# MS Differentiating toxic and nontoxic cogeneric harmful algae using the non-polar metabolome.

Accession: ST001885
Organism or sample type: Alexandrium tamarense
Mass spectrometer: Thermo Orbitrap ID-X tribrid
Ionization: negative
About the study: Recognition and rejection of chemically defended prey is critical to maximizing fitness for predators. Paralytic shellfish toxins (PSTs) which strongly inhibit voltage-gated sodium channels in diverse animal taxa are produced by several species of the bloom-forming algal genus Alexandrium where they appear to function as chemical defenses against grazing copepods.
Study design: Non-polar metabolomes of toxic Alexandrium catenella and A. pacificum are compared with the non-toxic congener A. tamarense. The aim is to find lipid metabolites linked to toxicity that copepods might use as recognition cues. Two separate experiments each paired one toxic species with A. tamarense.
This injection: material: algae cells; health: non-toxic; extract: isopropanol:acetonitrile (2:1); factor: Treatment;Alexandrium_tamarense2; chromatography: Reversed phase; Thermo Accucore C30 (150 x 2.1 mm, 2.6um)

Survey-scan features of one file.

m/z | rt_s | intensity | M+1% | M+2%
867.584 | 140 | 2.7e5 | - | -
753.459 | 140 | 2.6e5 | - | -
643.479 | 140 | 2.3e5 | - | -
383.353 | 141 | 8.3e5 | - | -
724.509 | 141 | 4.2e5 | - | -
825.610 | 141 | 3.2e5 | - | -
781.436 | 141 | 2.8e5 | - | -
429.286 | 142 | 5.9e5 | - | -
769.547 | 142 | 5.6e5 | - | -
747.542 | 142 | 2.5e5 | - | -
756.535 | 142 | 2.2e5 | - | -
693.495 | 142 | 9.6e5 | - | -
441.395 | 142 | 8.5e5 | - | -
613.468 | 142 | 6.1e5 | - | -
727.537 | 142 | 4.7e5 | - | -
489.372 | 143 | 6.4e5 | - | -
531.383 | 143 | 5.4e5 | - | -
487.357 | 143 | 3.8e5 | - | -
365.246 | 143 | 1.2e6 | - | -
680.519 | 143 | 6.4e5 | - | -
921.525 | 143 | 3.5e5 | - | -
463.380 | 144 | 1.1e6 | - | -
753.552 | 144 | 8.8e5 | - | -
853.477 | 144 | 8.3e5 | 55 | -
612.456 | 144 | 8.0e5 | - | -
751.537 | 144 | 7.3e5 | - | -
807.451 | 144 | 6.7e5 | 50 | -
781.547 | 144 | 6.5e5 | 49 | -
413.355 | 144 | 6.2e5 | - | -
783.563 | 144 | 5.9e5 | - | -
894.541 | 144 | 4.9e5 | - | -
777.642 | 144 | 4.3e5 | - | -
670.498 | 144 | 4.3e5 | - | -
853.605 | 144 | 4.0e5 | - | -
794.587 | 144 | 3.5e5 | - | -
791.568 | 144 | 3.4e5 | - | -
1053.520 | 144 | 3.3e5 | - | -
953.509 | 144 | 1.3e6 | 55 | -
297.244 | 144 | 1.2e6 | - | -
521.422 | 144 | 1.1e6 | 41 | -
